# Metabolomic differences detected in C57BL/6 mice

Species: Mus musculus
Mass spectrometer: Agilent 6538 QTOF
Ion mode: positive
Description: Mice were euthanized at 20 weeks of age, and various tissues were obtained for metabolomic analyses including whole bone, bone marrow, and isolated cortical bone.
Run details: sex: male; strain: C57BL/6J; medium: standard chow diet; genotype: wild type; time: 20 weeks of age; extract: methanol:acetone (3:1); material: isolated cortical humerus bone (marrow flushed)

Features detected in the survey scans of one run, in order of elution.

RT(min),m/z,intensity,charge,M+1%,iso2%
9.27,153.486,1.5e3,-,-,-
9.27,161.106,1.4e3,-,-,-
9.27,272.873,1.2e3,-,-,-
9.29,139.104,2.7e3,-,-,-
9.29,161.977,1.8e3,-,-,-
9.34,226.948,2.6e3,-,-,-
9.34,305.154,2.0e3,-,-,-
9.34,197.891,1.7e3,-,-,-
9.38,111.943,3.9e3,-,-,-
9.38,226.152,2.1e3,-,-,-
9.38,200.852,1.9e3,-,-,-
9.38,172.856,1.7e3,-,-,-
9.38,161.101,1.5e3,-,-,-
9.38,297.164,1.1e3,-,-,-
9.41,141.953,4.5e3,-,-,-
9.41,616.001,3.2e3,3,66,-
9.41,113.105,1.2e3,-,-,-
9.43,289.119,1.7e3,-,-,-
9.45,123.962,5.1e3,-,-,-
9.45,132.075,1.5e3,-,-,-
9.45,200.857,1.4e3,-,-,-
9.47,108.957,5.3e3,-,-,-
9.52,115.975,4.5e3,-,-,-
9.54,139.100,2.3e3,-,-,-
9.54,144.923,2.0e3,-,-,-
9.54,138.961,1.1e3,-,-,-
9.56,172.861,1.7e3,-,-,-
9.56,243.936,1.4e3,-,-,-
9.61,126.961,4.8e3,-,-,-
9.61,161.106,1.3e3,-,-,-
9.63,116.947,1.9e3,-,-,-
9.63,158.959,1.3e3,-,-,-
9.65,288.918,2.0e3,-,-,-
9.65,174.874,2.0e3,-,-,-
9.70,126.089,1.5e3,-,-,-
9.75,126.965,4.6e3,-,-,-
9.75,111.943,3.7e3,-,-,-
9.75,204.889,2.4e3,-,-,-
9.75,645.690,2.0e3,-,-,-
9.77,134.891,2.9e3,-,-,-
9.79,217.097,4.0e3,1,24,-
9.79,138.965,1.2e3,-,-,-
9.81,120.964,4.9e3,-,-,-
9.81,139.104,2.5e3,-,-,-
9.81,106.062,1.6e3,-,-,-
9.84,158.946,1.4e3,-,-,-
9.84,215.119,1.2e3,-,-,-
9.88,204.884,2.6e3,-,-,-
9.90,111.940,4.7e3,-,-,-
9.90,193.928,1.5e3,-,-,-
9.90,157.891,1.4e3,-,-,-
9.90,660.362,1.1e3,-,-,-
9.93,220.875,1.6e3,-,-,-
9.93,272.873,1.3e3,-,-,-
9.95,141.953,3.7e3,-,-,-
9.97,213.881,1.6e3,-,-,-
10.00,226.158,1.4e3,-,-,-
10.00,156.135,1.3e3,-,-,-
10.02,104.954,2.3e3,-,-,-
10.02,318.871,1.3e3,-,-,-
10.04,511.775,1.9e3,-,-,-
10.06,126.089,1.3e3,-,-,-
10.11,128.960,2.2e3,-,-,-
10.11,215.119,1.4e3,-,-,-
10.13,141.957,4.4e3,-,-,-
10.13,179.904,1.4e3,-,-,-
10.15,335.860,1.4e3,-,-,-
10.18,523.032,1.9e3,-,-,-
10.18,197.886,1.8e3,-,-,-
10.18,116.947,1.7e3,-,-,-
10.18,243.936,1.7e3,-,-,-
10.18,161.977,1.6e3,-,-,-
10.20,236.851,1.4e3,-,-,-
10.20,148.906,1.4e3,-,-,-
10.22,161.101,1.3e3,-,-,-
10.25,193.928,1.3e3,-,-,-
10.25,133.072,1.2e3,-,-,-
10.27,134.887,2.4e3,-,-,-
10.29,241.882,1.4e3,-,-,-
10.29,178.889,1.3e3,-,-,-
10.31,111.943,3.3e3,-,-,-
10.34,123.962,3.5e3,-,-,-
10.34,213.886,2.0e3,-,-,-
10.40,175.118,1.4e3,-,-,-
10.40,289.119,1.2e3,-,-,-
10.43,166.128,2.1e3,-,-,-
10.43,353.263,1.6e3,-,-,-
10.43,156.135,1.3e3,-,-,-
10.43,161.101,1.2e3,-,-,-
10.47,107.070,1.2e3,-,-,-
10.47,389.243,1.2e3,-,-,-
10.49,544.792,1.5e3,-,-,-
10.52,142.974,3.8e3,-,-,-
10.52,126.961,3.3e3,-,-,-
10.52,126.089,1.5e3,-,-,-
10.54,111.940,3.5e3,-,-,-
10.54,149.935,1.3e3,-,-,-
10.56,193.923,1.3e3,-,-,-
10.56,220.100,1.3e3,-,-,-
10.61,116.947,1.4e3,-,-,-
10.63,289.119,1.2e3,-,-,-
10.65,120.968,3.3e3,-,-,-
10.68,115.975,2.9e3,-,-,-
10.70,217.103,4.3e3,-,-,-
10.72,172.089,1.2e3,-,-,-
10.74,305.154,2.0e3,-,-,-
10.74,128.960,1.7e3,-,-,-
10.74,158.959,1.6e3,-,-,-
10.77,157.886,1.4e3,-,-,-
10.77,349.176,1.2e3,-,-,-
10.79,215.119,2.1e3,-,-,-
10.79,126.089,2.0e3,-,-,-
10.79,161.981,1.9e3,-,-,-
10.79,197.910,1.7e3,-,-,-
10.79,245.095,1.5e3,-,-,-
10.84,137.106,4.4e3,-,-,-
10.84,240.839,1.4e3,-,-,-
10.84,172.856,1.3e3,-,-,-
10.86,139.100,1.5e3,-,-,-
10.88,198.121,1.3e3,-,-,-
10.88,175.118,1.2e3,-,-,-
10.90,217.097,3.6e3,-,-,-
10.90,114.914,3.2e3,-,-,-
10.90,116.102,1.4e3,-,-,-
10.97,110.941,2.7e3,-,-,-
10.99,111.940,3.3e3,-,-,-
10.99,241.877,2.1e3,-,-,-
11.02,161.101,1.2e3,-,-,-
11.04,134.891,1.6e3,-,-,-
11.04,193.923,1.3e3,-,-,-
11.04,589.069,1.2e3,-,-,-
11.06,126.961,2.9e3,-,-,-
11.06,161.977,1.7e3,-,-,-
11.06,197.910,1.4e3,-,-,-
11.06,185.882,1.3e3,-,-,-
11.06,222.895,1.2e3,-,-,-
11.09,150.123,2.8e3,-,-,-
11.11,185.095,2.0e3,-,-,-
11.13,114.955,3.2e3,-,-,-
11.13,301.140,1.5e3,-,-,-
11.15,229.085,1.4e3,-,-,-
11.15,170.074,1.4e3,-,-,-
11.18,115.956,3.0e3,-,-,-
11.22,213.886,2.0e3,-,-,-
11.27,172.861,2.2e3,-,-,-
11.29,120.964,3.4e3,-,-,-
11.29,114.914,2.6e3,-,-,-
11.29,128.956,2.0e3,-,-,-
11.29,285.271,1.7e3,-,-,-
11.33,193.159,1.2e3,-,-,-
11.36,109.073,1.5e3,-,-,-
11.36,215.119,1.3e3,-,-,-
11.36,259.108,1.2e3,-,-,-
11.38,114.088,1.5e3,-,-,-
11.38,144.923,1.5e3,-,-,-
11.40,231.905,3.6e3,-,-,-
11.40,172.856,1.3e3,-,-,-
11.40,222.890,1.2e3,-,-,-
11.40,121.964,1.2e3,-,-,-
11.40,116.102,1.1e3,-,-,-
11.43,217.097,3.4e3,-,-,-
11.52,164.925,2.2e3,-,-,-
11.52,115.975,2.2e3,-,-,-
11.54,248.893,2.2e3,-,-,-
11.54,204.884,1.9e3,-,-,-
11.54,305.148,1.5e3,-,-,-
11.54,117.935,1.3e3,-,-,-
11.56,217.103,3.9e3,-,-,-
11.58,126.965,2.3e3,-,-,-
11.58,166.128,2.0e3,-,-,-
11.61,120.964,3.2e3,-,-,-
11.63,111.943,2.7e3,-,-,-
11.63,262.918,2.0e3,-,-,-
11.63,132.063,1.4e3,-,-,-
11.63,128.960,1.2e3,-,-,-
11.65,158.959,1.8e3,-,-,-
11.68,115.956,3.3e3,-,-,-
11.68,123.962,3.2e3,-,-,-
11.68,305.154,1.8e3,-,-,-
11.68,220.875,1.8e3,-,-,-
11.70,217.097,4.4e3,-,-,-
11.70,141.957,2.6e3,-,-,-
11.70,130.155,1.7e3,-,-,-
11.70,1259.944,1.5e3,-,-,-
11.70,353.263,1.4e3,-,-,-
11.72,126.961,2.4e3,-,-,-
11.74,193.923,1.3e3,-,-,-
11.77,114.955,2.7e3,-,-,-
11.77,285.276,1.8e3,-,-,-
11.77,204.889,1.4e3,-,-,-
11.79,111.940,2.8e3,-,-,-
11.79,140.915,1.6e3,-,-,-
11.83,120.968,3.0e3,-,-,-
11.86,109.073,1.4e3,-,-,-
11.86,172.089,1.2e3,-,-,-
11.88,157.886,1.5e3,-,-,-
11.88,107.070,1.2e3,-,-,-
11.90,132.075,1.6e3,-,-,-
11.90,116.102,1.2e3,-,-,-
11.93,120.964,3.3e3,-,-,-
11.93,128.948,1.4e3,-,-,-
11.97,126.961,2.5e3,-,-,-
11.97,353.256,1.8e3,-,-,-
11.97,178.884,1.4e3,-,-,-
12.02,120.078,1.8e3,-,-,-
12.02,226.152,1.7e3,-,-,-
12.06,305.154,1.7e3,-,-,-
12.06,193.159,1.5e3,-,-,-
12.08,175.118,1.7e3,-,-,-
12.11,546.295,2.0e3,-,-,-
12.13,161.101,1.8e3,-,-,-
12.13,241.882,1.5e3,-,-,-
12.13,197.910,1.3e3,-,-,-
12.17,217.103,4.5e3,-,-,-
12.17,1559.909,1.6e3,-,-,-
12.20,108.957,4.1e3,-,-,-
12.20,285.276,1.8e3,-,-,-
12.24,301.134,1.6e3,-,-,-
12.27,231.900,2.2e3,-,-,-
12.27,555.101,1.4e3,-,-,-
12.29,213.886,1.4e3,-,-,-
12.33,241.877,1.3e3,-,-,-
12.36,133.072,1.5e3,-,-,-
12.45,132.063,1.7e3,-,-,-
12.45,193.923,1.3e3,-,-,-
12.45,172.861,1.2e3,-,-,-
12.47,141.953,2.8e3,-,-,-
12.47,166.128,1.4e3,-,-,-
12.47,240.839,1.2e3,-,-,-
12.54,305.154,1.8e3,-,-,-
12.56,217.103,3.6e3,-,-,-
12.61,120.964,2.7e3,-,-,-
12.63,184.883,4.8e3,-,-,-
12.65,175.118,1.5e3,-,-,-
12.67,111.943,1.9e3,-,-,-
12.72,110.067,2.2e3,-,-,-
12.72,285.271,2.0e3,-,-,-
12.72,297.164,1.2e3,-,-,-
12.74,140.915,1.2e3,-,-,-
12.77,161.977,1.7e3,-,-,-
12.79,126.965,2.1e3,-,-,-
12.79,156.135,1.1e3,-,-,-
12.81,114.088,1.5e3,-,-,-
12.81,116.102,1.3e3,-,-,-
12.83,226.152,1.5e3,-,-,-
12.83,192.937,1.3e3,-,-,-
12.86,116.928,2.1e3,-,-,-
12.86,166.128,1.5e3,-,-,-
12.88,289.119,1.3e3,-,-,-
12.90,160.176,1.4e3,-,-,-
12.97,158.972,1.2e3,-,-,-
12.99,126.957,1.8e3,-,-,-
12.99,285.276,1.6e3,-,-,-
13.01,134.891,1.2e3,-,-,-
13.06,128.948,1.6e3,-,-,-
13.06,221.874,1.2e3,-,-,-
13.08,166.128,1.7e3,-,-,-
13.13,107.965,6.2e3,-,-,-
13.13,217.103,3.8e3,-,-,-
13.15,120.968,2.3e3,-,-,-
13.15,102.127,1.4e3,-,-,-
13.17,116.928,1.6e3,-,-,-
13.20,111.943,1.8e3,-,-,-
13.20,132.899,1.1e3,-,-,-
13.26,212.140,1.6e3,-,-,-
13.29,126.961,1.7e3,-,-,-
13.31,111.940,1.6e3,-,-,-
13.31,213.881,1.2e3,-,-,-
13.33,137.102,2.5e3,-,-,-
13.33,244.910,1.5e3,-,-,-
13.33,220.932,1.4e3,-,-,-
13.36,102.127,1.5e3,-,-,-
13.36,157.886,1.4e3,-,-,-
13.36,128.960,1.1e3,-,-,-
13.38,293.202,1.1e3,-,-,-
13.40,305.154,1.6e3,-,-,-
13.40,179.904,1.2e3,-,-,-
13.42,141.953,2.5e3,-,-,-
13.47,139.104,1.2e3,-,-,-
13.49,120.968,2.5e3,-,-,-
13.51,267.113,1.2e3,-,-,-
13.54,113.006,3.5e3,-,-,-
13.58,158.066,1.1e3,-,-,-
13.61,141.957,2.2e3,-,-,-
13.63,289.119,1.3e3,-,-,-
13.63,109.099,1.2e3,-,-,-
13.65,217.103,4.3e3,-,-,-
13.67,114.951,1.8e3,-,-,-
13.72,301.140,1.2e3,-,-,-
13.74,230.884,1.8e3,-,-,-
13.74,148.906,1.8e3,-,-,-
13.74,126.965,1.7e3,-,-,-
13.74,425.210,1.5e3,-,-,-
13.74,240.958,1.4e3,-,-,-
13.79,215.119,1.6e3,-,-,-
13.81,110.067,1.8e3,-,-,-
13.81,111.943,1.5e3,-,-,-
13.85,120.964,2.6e3,-,-,-
13.85,285.271,1.9e3,-,-,-
13.85,116.102,1.3e3,-,-,-
13.88,121.086,1.2e3,-,-,-
13.92,102.951,1.5e3,-,-,-
13.92,116.973,1.3e3,-,-,-
13.97,217.103,4.5e3,-,-,-
13.99,256.261,1.3e3,-,-,-
14.01,158.972,1.5e3,-,-,-
14.01,110.945,1.3e3,-,-,-
14.06,256.902,1.5e3,-,-,-
14.06,166.133,1.3e3,-,-,-
14.10,204.884,1.2e3,-,-,-
14.15,111.940,1.5e3,-,-,-
14.15,102.127,1.3e3,-,-,-
14.15,197.910,1.2e3,-,-,-
14.17,108.957,3.0e3,-,-,-
14.17,198.909,1.4e3,-,-,-
14.20,137.958,2.2e3,-,-,-
14.20,126.961,1.7e3,-,-,-
14.22,267.113,1.5e3,-,-,-
14.22,111.943,1.4e3,-,-,-
14.22,158.976,1.3e3,-,-,-
14.24,240.953,2.1e3,-,-,-
14.24,226.152,1.3e3,-,-,-
14.26,114.951,1.6e3,-,-,-
14.26,156.135,1.3e3,-,-,-
14.26,231.900,1.3e3,-,-,-
14.29,123.962,2.4e3,-,-,-
14.29,285.276,1.8e3,-,-,-
14.31,217.097,4.1e3,-,-,-
14.33,114.914,1.7e3,-,-,-
14.33,353.256,1.7e3,-,-,-
14.33,161.101,1.4e3,-,-,-
14.35,137.962,3.0e3,-,-,-
14.35,148.906,1.2e3,-,-,-
14.35,102.053,1.2e3,-,-,-
14.40,285.271,1.4e3,-,-,-
14.45,301.134,1.4e3,-,-,-
14.47,124.959,3.6e3,-,-,-
14.47,120.964,2.2e3,-,-,-
14.49,220.932,1.5e3,-,-,-
14.51,285.276,2.3e3,-,-,-
14.54,214.136,2.0e3,-,-,-
14.54,138.994,1.5e3,-,-,-
14.54,162.916,1.4e3,-,-,-
14.54,166.128,1.2e3,-,-,-
14.56,137.958,2.1e3,-,-,-
14.58,111.940,1.8e3,-,-,-
14.58,128.948,1.3e3,-,-,-
14.60,123.962,2.8e3,-,-,-
14.60,102.951,1.2e3,-,-,-
14.63,161.977,1.6e3,-,-,-
14.63,114.088,1.3e3,-,-,-
14.63,146.077,1.2e3,-,-,-
14.65,305.154,1.9e3,-,-,-
14.65,239.234,1.3e3,-,-,-
14.67,353.263,2.7e3,-,-,-
14.67,108.961,2.3e3,-,-,-
14.69,137.102,2.3e3,-,-,-
14.69,120.968,2.3e3,-,-,-
14.74,231.905,1.8e3,-,-,-
14.79,258.247,1.5e3,-,-,-
14.79,250.174,1.4e3,-,-,-
14.83,128.948,1.6e3,-,-,-
14.85,161.981,1.4e3,-,-,-
14.88,116.973,1.5e3,-,-,-
14.90,114.951,1.7e3,-,-,-
14.90,102.127,1.3e3,-,-,-
14.94,138.097,7.7e3,-,-,-
14.94,222.895,1.3e3,-,-,-
14.97,301.134,1.5e3,-,-,-
15.01,141.957,2.0e3,-,-,-
15.01,218.915,1.2e3,-,-,-
15.01,226.152,1.2e3,-,-,-
15.04,120.964,2.8e3,-,-,-
15.06,116.928,1.2e3,-,-,-
15.08,143.995,1.8e3,-,-,-
15.08,220.932,1.7e3,-,-,-
15.08,126.957,1.4e3,-,-,-
15.10,162.123,1.5e3,-,-,-
15.10,114.914,1.4e3,-,-,-
15.13,102.951,1.5e3,-,-,-
15.13,347.125,1.4e3,-,-,-
15.13,172.089,1.1e3,-,-,-
15.15,137.106,2.4e3,-,-,-
15.15,204.884,1.7e3,-,-,-
15.17,99.998,1.5e3,-,-,-
15.17,166.128,1.4e3,-,-,-
15.19,108.957,3.0e3,-,-,-
15.19,137.958,1.8e3,-,-,-
15.24,128.948,1.2e3,-,-,-
15.29,138.101,5.8e3,-,-,-
15.31,215.119,1.2e3,-,-,-
15.33,137.102,2.3e3,-,-,-
15.33,176.926,1.2e3,-,-,-
15.35,240.953,1.4e3,-,-,-
15.40,138.097,6.5e3,-,-,-
15.40,124.963,3.5e3,-,-,-
15.40,193.159,1.2e3,-,-,-
15.42,285.271,2.0e3,-,-,-
15.42,262.918,1.6e3,-,-,-
15.42,111.943,1.5e3,-,-,-
